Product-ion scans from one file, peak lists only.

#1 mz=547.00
Very strong [50-100%]	43.0000 72.0000 100.0000
Strong [20-50%]	41.0000 44.0000 55.0000 56.0000 57.0000 69.0000 70.0000 83.0000 97.0000
Medium [5-20%]	42.0000 71.0000

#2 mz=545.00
Very strong [50-100%]	73.0000
Strong [20-50%]	45.0000 147.0000 221.0000
Medium [5-20%]	40.0000 42.0000 74.0000 207.0000 281.0000

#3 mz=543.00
Very strong [50-100%]	73.0000
Medium [5-20%]	74.0000 147.0000 221.0000
Weak [0-5%]	45.0000

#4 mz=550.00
Very strong [50-100%]	73.0000
Medium [5-20%]	45.0000 74.0000 75.0000 147.0000

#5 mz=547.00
Very strong [50-100%]	91.0000
Strong [20-50%]	41.0000 119.0000
Medium [5-20%]	43.0000 55.0000 57.0000 82.0000 83.0000 92.0000 105.0000 120.0000
Weak [0-5%]	65.0000 104.0000 147.0000

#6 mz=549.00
Very strong [50-100%]	73.0000
Strong [20-50%]	147.0000 221.0000
Medium [5-20%]	45.0000 58.0000 74.0000 75.0000 207.0000 222.0000 281.0000 295.0000
Weak [0-5%]	43.0000 117.0000 148.0000

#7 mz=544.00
Very strong [50-100%]	73.0000
Strong [20-50%]	147.0000
Medium [5-20%]	57.0000 70.0000 71.0000 207.0000 221.0000 281.0000 355.0000
Weak [0-5%]	43.0000 85.0000 133.0000

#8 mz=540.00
Very strong [50-100%]	77.0000 104.0000 146.0000
Strong [20-50%]	51.0000 59.0000 70.0000 147.0000 190.0000
Medium [5-20%]	42.0000 60.0000 63.0000 64.0000 66.0000 91.0000

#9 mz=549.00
Very strong [50-100%]	60.0000 73.0000 281.0000
Strong [20-50%]	41.0000 43.0000 45.0000 193.0000 282.0000
Medium [5-20%]	42.0000 133.0000 191.0000 249.0000 265.0000 283.0000

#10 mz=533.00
Very strong [50-100%]	77.0000 105.0000
Strong [20-50%]	51.0000 60.0000 73.0000 104.0000 106.0000
Medium [5-20%]	42.0000 71.0000 93.0000 115.0000 116.0000 119.0000 207.0000

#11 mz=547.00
Very strong [50-100%]	74.0000
Strong [20-50%]	41.0000 43.0000 55.0000 87.0000
Medium [5-20%]	42.0000 57.0000 59.0000 69.0000 75.0000 101.0000 143.0000

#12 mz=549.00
Very strong [50-100%]	163.0000
Strong [20-50%]	119.0000
Medium [5-20%]	45.0000 63.0000 73.0000 79.0000 91.0000 105.0000 107.0000 135.0000 164.0000
Weak [0-5%]	106.0000 120.0000 149.0000

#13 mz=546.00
Very strong [50-100%]	57.0000 73.0000 117.0000
Strong [20-50%]	41.0000 43.0000 45.0000 71.0000
Medium [5-20%]	56.0000 89.0000 98.0000 99.0000 118.0000 249.0000 341.0000

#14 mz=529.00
Very strong [50-100%]	95.0000 96.0000 207.0000
Medium [5-20%]	40.0000 50.0000 67.0000 71.0000 80.0000 103.0000 119.0000 133.0000 191.0000 208.0000 209.0000

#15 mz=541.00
Very strong [50-100%]	73.0000
Strong [20-50%]	147.0000
Medium [5-20%]	74.0000 207.0000 221.0000 281.0000 355.0000
Weak [0-5%]	133.0000

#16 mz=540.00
Very strong [50-100%]	73.0000
Strong [20-50%]	147.0000 207.0000 221.0000 281.0000
Medium [5-20%]	133.0000 191.0000 208.0000 209.0000 222.0000 267.0000 282.0000 295.0000 355.0000

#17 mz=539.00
Very strong [50-100%]	43.0000 165.0000
Strong [20-50%]	41.0000 55.0000 57.0000 164.0000 430.0000 431.0000
Medium [5-20%]	69.0000 121.0000 136.0000 166.0000 205.0000 207.0000

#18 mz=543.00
Very strong [50-100%]	77.0000
Strong [20-50%]	45.0000
Medium [5-20%]	59.0000 62.0000 78.0000
Weak [0-5%]	79.0000

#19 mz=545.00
Very strong [50-100%]	59.0000 73.0000 75.0000 117.0000
Strong [20-50%]	215.0000
Medium [5-20%]	44.0000 45.0000 47.0000 61.0000 68.0000 72.0000 129.0000 131.0000 132.0000

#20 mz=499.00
Very strong [50-100%]	115.0000 141.0000 142.0000
Strong [20-50%]	43.0000 59.0000 79.0000
Medium [5-20%]	44.0000 45.0000 51.0000 55.0000 63.0000 87.0000 94.0000 139.0000

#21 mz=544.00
Very strong [50-100%]	73.0000
Strong [20-50%]	43.0000 59.0000 87.0000
Medium [5-20%]	41.0000 45.0000 55.0000 69.0000 75.0000 101.0000 267.0000 341.0000 355.0000 383.0000

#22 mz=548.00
Very strong [50-100%]	59.0000 105.0000 106.0000 113.0000
Strong [20-50%]	70.0000 77.0000 79.0000 82.0000 91.0000 103.0000 119.0000 133.0000 148.0000
Medium [5-20%]	99.0000

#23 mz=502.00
Very strong [50-100%]	91.0000 92.0000
Strong [20-50%]	45.0000
Medium [5-20%]	63.0000 65.0000 69.0000 73.0000 74.0000
Weak [0-5%]	51.0000

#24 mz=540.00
Very strong [50-100%]	43.0000 113.0000 149.0000
Strong [20-50%]	41.0000 56.0000 57.0000 58.0000 59.0000 67.0000 71.0000 83.0000 85.0000 111.0000 133.0000

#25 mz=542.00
Very strong [50-100%]	43.0000 57.0000 73.0000
Strong [20-50%]	41.0000 55.0000 71.0000 82.0000 96.0000 147.0000 221.0000
Medium [5-20%]	69.0000 83.0000 97.0000 207.0000

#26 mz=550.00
Very strong [50-100%]	73.0000
Medium [5-20%]	45.0000 74.0000 147.0000 221.0000 281.0000 355.0000 356.0000 401.0000
Weak [0-5%]	59.0000 75.0000 357.0000

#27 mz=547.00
Very strong [50-100%]	105.0000 106.0000
Strong [20-50%]	81.0000 95.0000 137.0000
Medium [5-20%]	57.0000 73.0000 79.0000 91.0000 100.0000 119.0000 129.0000 145.0000 147.0000

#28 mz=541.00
Very strong [50-100%]	100.0000
Strong [20-50%]	72.0000 115.0000
Medium [5-20%]	43.0000 44.0000 67.0000 69.0000 73.0000 81.0000 83.0000 91.0000 121.0000 130.0000 193.0000

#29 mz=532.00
Very strong [50-100%]	82.0000 109.0000
Medium [5-20%]	41.0000 53.0000 54.0000 55.0000 79.0000 81.0000 83.0000 110.0000
Weak [0-5%]	43.0000 67.0000

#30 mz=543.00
Very strong [50-100%]	57.0000 85.0000
Strong [20-50%]	41.0000 42.0000 43.0000 55.0000 56.0000 70.0000
Medium [5-20%]	58.0000 67.0000 69.0000 83.0000 86.0000 207.0000

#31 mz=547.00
Very strong [50-100%]	73.0000
Medium [5-20%]	45.0000 74.0000 147.0000 221.0000 281.0000 355.0000
Weak [0-5%]	207.0000

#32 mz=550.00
Very strong [50-100%]	73.0000
Strong [20-50%]	147.0000
Medium [5-20%]	41.0000 43.0000 57.0000 74.0000 207.0000 221.0000 281.0000 355.0000
Weak [0-5%]	55.0000 71.0000 148.0000 429.0000

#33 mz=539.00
Very strong [50-100%]	73.0000 149.0000
Strong [20-50%]	147.0000
Medium [5-20%]	93.0000 96.0000 97.0000 104.0000 123.0000 127.0000 150.0000 207.0000 208.0000 221.0000 281.0000

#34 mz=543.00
Very strong [50-100%]	73.0000
Strong [20-50%]	59.0000
Medium [5-20%]	41.0000 43.0000 44.0000 45.0000 72.0000 74.0000 147.0000 207.0000 221.0000 281.0000 355.0000
Weak [0-5%]	429.0000

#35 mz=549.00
Very strong [50-100%]	73.0000
Strong [20-50%]	147.0000 221.0000
Medium [5-20%]	43.0000 57.0000 74.0000 148.0000 207.0000 222.0000 281.0000 295.0000
Weak [0-5%]	45.0000 75.0000 223.0000

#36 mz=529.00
Very strong [50-100%]	95.0000
Strong [20-50%]	77.0000 103.0000 110.0000 211.0000
Medium [5-20%]	47.0000 48.0000 55.0000 62.0000 64.0000 98.0000 106.0000 134.0000 207.0000

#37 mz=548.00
Very strong [50-100%]	73.0000
Strong [20-50%]	57.0000 71.0000
Medium [5-20%]	41.0000 43.0000 70.0000 99.0000 105.0000 147.0000
Weak [0-5%]	45.0000 56.0000 85.0000

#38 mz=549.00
Very strong [50-100%]	77.0000
Medium [5-20%]	43.0000 45.0000 62.0000 74.0000
Weak [0-5%]	42.0000 78.0000

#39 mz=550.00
Very strong [50-100%]	73.0000
Medium [5-20%]	74.0000 147.0000 175.0000 221.0000 249.0000
Weak [0-5%]	43.0000 45.0000 133.0000 281.0000 341.0000

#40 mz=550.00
Very strong [50-100%]	79.0000 91.0000 107.0000 108.0000
Strong [20-50%]	41.0000 51.0000 53.0000 65.0000 77.0000 80.0000 105.0000
Medium [5-20%]	67.0000 94.0000 135.0000

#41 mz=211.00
Very strong [50-100%]	44.0000 56.0000 63.0000 78.0000
Strong [20-50%]	45.0000 46.0000 47.0000 55.0000 72.0000
Medium [5-20%]	40.0000 41.0000 57.0000 61.0000 62.0000

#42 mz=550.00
Very strong [50-100%]	73.0000 131.0000
Strong [20-50%]	91.0000 99.0000
Medium [5-20%]	55.0000 71.0000 72.0000 93.0000 94.0000 95.0000 105.0000 119.0000 133.0000 161.0000

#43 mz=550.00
Very strong [50-100%]	73.0000 125.0000
Strong [20-50%]	45.0000 65.0000
Medium [5-20%]	51.0000 55.0000 57.0000 59.0000 84.0000 126.0000 127.0000 141.0000 267.0000 407.0000

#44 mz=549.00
Very strong [50-100%]	73.0000
Strong [20-50%]	147.0000
Medium [5-20%]	74.0000 175.0000 207.0000 221.0000 249.0000 281.0000 355.0000
Weak [0-5%]	148.0000 267.0000

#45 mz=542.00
Very strong [50-100%]	73.0000
Strong [20-50%]	135.0000
Medium [5-20%]	45.0000 55.0000 95.0000 97.0000 101.0000 107.0000 147.0000 165.0000 175.0000 281.0000 327.0000
Weak [0-5%]	415.0000

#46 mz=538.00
Very strong [50-100%]	55.0000 67.0000 82.0000 109.0000 194.0000
Strong [20-50%]	42.0000 193.0000
Medium [5-20%]	54.0000 73.0000 81.0000 110.0000 136.0000 137.0000 195.0000

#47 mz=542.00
Very strong [50-100%]	73.0000
Strong [20-50%]	147.0000 221.0000
Medium [5-20%]	43.0000 148.0000 207.0000 281.0000 355.0000
Weak [0-5%]	74.0000 209.0000 213.0000 429.0000

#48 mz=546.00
Very strong [50-100%]	73.0000 91.0000 92.0000
Medium [5-20%]	65.0000 74.0000 93.0000 104.0000 105.0000 119.0000 120.0000 121.0000 133.0000 147.0000 355.0000

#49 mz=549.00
Very strong [50-100%]	43.0000 72.0000 116.0000 119.0000 134.0000
Strong [20-50%]	41.0000 55.0000 91.0000 98.0000 117.0000 158.0000
Medium [5-20%]	42.0000 45.0000 120.0000

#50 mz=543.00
Very strong [50-100%]	67.0000 81.0000
Strong [20-50%]	41.0000 55.0000 68.0000 82.0000 95.0000 152.0000
Medium [5-20%]	53.0000 54.0000 79.0000 85.0000 96.0000 137.0000

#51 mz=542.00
Very strong [50-100%]	207.0000
Medium [5-20%]	75.0000 96.0000 103.0000 119.0000 133.0000 177.0000 191.0000 208.0000 209.0000
Weak [0-5%]	115.0000 163.0000

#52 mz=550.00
Very strong [50-100%]	107.0000 205.0000
Strong [20-50%]	77.0000 87.0000 91.0000 97.0000 105.0000 119.0000 121.0000 133.0000 135.0000 145.0000 147.0000 178.0000

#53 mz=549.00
Very strong [50-100%]	42.0000 55.0000 73.0000 119.0000
Strong [20-50%]	41.0000 57.0000 91.0000 95.0000 97.0000 134.0000 341.0000
Medium [5-20%]	111.0000 115.0000 117.0000

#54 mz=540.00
Very strong [50-100%]	73.0000
Medium [5-20%]	43.0000 45.0000 59.0000 74.0000 75.0000 119.0000 139.0000 147.0000 165.0000 175.0000 180.0000 281.0000 327.0000

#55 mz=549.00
Very strong [50-100%]	45.0000 57.0000 75.0000
Strong [20-50%]	41.0000 73.0000 77.0000 119.0000
Medium [5-20%]	47.0000 56.0000 59.0000 103.0000 105.0000 118.0000 147.0000

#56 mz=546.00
Very strong [50-100%]	69.0000 73.0000 134.0000
Strong [20-50%]	43.0000 58.0000 193.0000 333.0000 349.0000
Medium [5-20%]	45.0000 59.0000 79.0000 97.0000 112.0000 350.0000

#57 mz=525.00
Very strong [50-100%]	73.0000 88.0000
Strong [20-50%]	70.0000 101.0000
Medium [5-20%]	56.0000 57.0000 60.0000 61.0000 71.0000 91.0000 97.0000 111.0000 147.0000 175.0000

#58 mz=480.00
Very strong [50-100%]	149.0000
Strong [20-50%]	73.0000 95.0000 96.0000 97.0000 147.0000
Medium [5-20%]	91.0000 110.0000 111.0000 135.0000 150.0000 191.0000 207.0000 208.0000

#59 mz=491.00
Very strong [50-100%]	73.0000
Medium [5-20%]	45.0000 58.0000 59.0000 74.0000 267.0000 268.0000 355.0000
Weak [0-5%]	75.0000 193.0000

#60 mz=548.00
Very strong [50-100%]	133.0000 149.0000
Strong [20-50%]	75.0000
Medium [5-20%]	43.0000 47.0000 59.0000 61.0000 67.0000 79.0000 89.0000 115.0000 134.0000 135.0000 150.0000

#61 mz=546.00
Very strong [50-100%]	49.0000 84.0000
Strong [20-50%]	44.0000
Medium [5-20%]	41.0000 47.0000 51.0000 70.0000 78.0000 79.0000 86.0000

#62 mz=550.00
Very strong [50-100%]	43.0000 71.0000
Strong [20-50%]	41.0000 55.0000 56.0000 83.0000
Medium [5-20%]	57.0000 69.0000 72.0000 73.0000 85.0000 89.0000 98.0000
Weak [0-5%]	42.0000

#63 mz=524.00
Very strong [50-100%]	43.0000 53.0000 67.0000 96.0000
Strong [20-50%]	40.0000 45.0000 57.0000 74.0000
Medium [5-20%]	41.0000 50.0000 51.0000 60.0000 65.0000 68.0000

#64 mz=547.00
Very strong [50-100%]	73.0000
Medium [5-20%]	43.0000 45.0000 74.0000 75.0000 327.0000 328.0000
Weak [0-5%]	55.0000 59.0000 329.0000

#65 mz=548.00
Very strong [50-100%]	149.0000
Medium [5-20%]	73.0000 91.0000 105.0000 115.0000 119.0000 121.0000 129.0000 133.0000 147.0000 150.0000 167.0000 191.0000 207.0000

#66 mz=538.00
Very strong [50-100%]	69.0000
Strong [20-50%]	41.0000 42.0000 46.0000 60.0000 73.0000 174.0000 175.0000 267.0000
Medium [5-20%]	99.0000 105.0000 111.0000 176.0000 281.0000

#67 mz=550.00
Very strong [50-100%]	41.0000 43.0000 73.0000 75.0000 117.0000
Strong [20-50%]	55.0000 57.0000 129.0000 132.0000
Medium [5-20%]	42.0000 45.0000 74.0000 131.0000 145.0000

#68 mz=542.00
Very strong [50-100%]	73.0000
Strong [20-50%]	221.0000
Medium [5-20%]	45.0000 74.0000 147.0000 207.0000 222.0000
Weak [0-5%]	75.0000

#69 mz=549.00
Very strong [50-100%]	149.0000
Medium [5-20%]	41.0000 42.0000 43.0000 55.0000 56.0000 71.0000 73.0000 76.0000 104.0000 127.0000 147.0000 150.0000 207.0000

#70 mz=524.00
Very strong [50-100%]	45.0000 79.0000
Strong [20-50%]	49.0000 77.0000
Medium [5-20%]	41.0000 47.0000 58.0000 69.0000 75.0000 84.0000 86.0000
Weak [0-5%]	64.0000 71.0000 100.0000

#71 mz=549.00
Very strong [50-100%]	149.0000
Strong [20-50%]	41.0000 43.0000 55.0000 57.0000 71.0000 85.0000
Medium [5-20%]	69.0000 70.0000 97.0000 111.0000 127.0000 150.0000 208.0000

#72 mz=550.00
Very strong [50-100%]	73.0000
Medium [5-20%]	45.0000 59.0000 74.0000 147.0000 325.0000 341.0000 342.0000
Weak [0-5%]	75.0000 429.0000

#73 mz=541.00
Very strong [50-100%]	73.0000
Strong [20-50%]	147.0000 221.0000
Medium [5-20%]	41.0000 43.0000 55.0000 57.0000 69.0000 74.0000 83.0000 148.0000 207.0000 281.0000 355.0000

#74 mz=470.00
Very strong [50-100%]	73.0000 135.0000
Strong [20-50%]	45.0000 63.0000 69.0000 108.0000 327.0000
Medium [5-20%]	50.0000 57.0000 58.0000 59.0000 74.0000 82.0000 91.0000

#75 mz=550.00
Very strong [50-100%]	73.0000
Medium [5-20%]	43.0000 45.0000 281.0000 327.0000 401.0000 402.0000 403.0000
Weak [0-5%]	75.0000 147.0000

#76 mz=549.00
Very strong [50-100%]	73.0000
Medium [5-20%]	58.0000 74.0000 103.0000 133.0000 147.0000 207.0000 221.0000 281.0000
Weak [0-5%]	85.0000 97.0000 355.0000

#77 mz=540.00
Very strong [50-100%]	43.0000 68.0000 96.0000
Strong [20-50%]	40.0000 45.0000 57.0000 101.0000 117.0000
Medium [5-20%]	73.0000 85.0000 109.0000 115.0000 132.0000 152.0000

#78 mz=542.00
Very strong [50-100%]	73.0000
Medium [5-20%]	45.0000 74.0000 85.0000 133.0000 147.0000 207.0000 221.0000 281.0000
Weak [0-5%]	83.0000 97.0000 111.0000 341.0000 355.0000

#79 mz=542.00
Very strong [50-100%]	59.0000 72.0000
Strong [20-50%]	68.0000 69.0000 173.0000
Medium [5-20%]	57.0000 63.0000 67.0000 82.0000 107.0000 109.0000 145.0000 149.0000 175.0000

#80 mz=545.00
Very strong [50-100%]	43.0000 72.0000 116.0000 119.0000 134.0000
Strong [20-50%]	41.0000 55.0000 91.0000 98.0000 117.0000 158.0000
Medium [5-20%]	42.0000 45.0000 120.0000

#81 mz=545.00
Very strong [50-100%]	73.0000
Strong [20-50%]	43.0000 72.0000
Medium [5-20%]	42.0000 45.0000 55.0000 58.0000 71.0000 97.0000 99.0000 114.0000 147.0000 325.0000 341.0000

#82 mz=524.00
Very strong [50-100%]	43.0000 55.0000 57.0000 113.0000
Strong [20-50%]	41.0000 67.0000 69.0000 71.0000 84.0000 85.0000 95.0000 97.0000 112.0000 131.0000

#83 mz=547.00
Very strong [50-100%]	105.0000
Strong [20-50%]	77.0000 78.0000 91.0000 103.0000 391.0000
Medium [5-20%]	79.0000 97.0000 115.0000 149.0000 165.0000 207.0000 392.0000 406.0000

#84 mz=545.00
Very strong [50-100%]	105.0000
Strong [20-50%]	77.0000 78.0000 79.0000 91.0000 103.0000 391.0000
Medium [5-20%]	51.0000 83.0000 97.0000 115.0000 165.0000 392.0000 406.0000

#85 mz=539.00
Very strong [50-100%]	77.0000 105.0000 176.0000
Strong [20-50%]	45.0000 51.0000 57.0000 63.0000 70.0000 133.0000
Medium [5-20%]	71.0000 74.0000 75.0000 84.0000 85.0000

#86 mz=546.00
Very strong [50-100%]	41.0000 186.0000 187.0000 189.0000 242.0000
Strong [20-50%]	63.0000 89.0000 114.0000 123.0000 150.0000 159.0000 188.0000 244.0000
Medium [5-20%]	42.0000

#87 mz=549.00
Very strong [50-100%]	73.0000
Strong [20-50%]	44.0000 147.0000
Medium [5-20%]	74.0000 148.0000 207.0000 208.0000 221.0000 281.0000 355.0000
Weak [0-5%]	133.0000 149.0000 282.0000 341.0000

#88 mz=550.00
Very strong [50-100%]	43.0000 165.0000
Strong [20-50%]	41.0000 91.0000 164.0000 430.0000
Medium [5-20%]	67.0000 79.0000 121.0000 136.0000 166.0000 205.0000 207.0000 431.0000

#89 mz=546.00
Very strong [50-100%]	73.0000
Medium [5-20%]	45.0000 57.0000 59.0000 71.0000 87.0000 133.0000 147.0000 221.0000 281.0000 355.0000
Weak [0-5%]	85.0000 369.0000

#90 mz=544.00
Very strong [50-100%]	43.0000 74.0000 173.0000 175.0000
Strong [20-50%]	50.0000 75.0000 85.0000 109.0000 145.0000 147.0000
Medium [5-20%]	73.0000 111.0000 188.0000 341.0000

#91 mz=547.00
Very strong [50-100%]	73.0000
Strong [20-50%]	153.0000 154.0000
Medium [5-20%]	42.0000 45.0000 57.0000 59.0000 60.0000 74.0000 75.0000 76.0000 147.0000 152.0000 327.0000
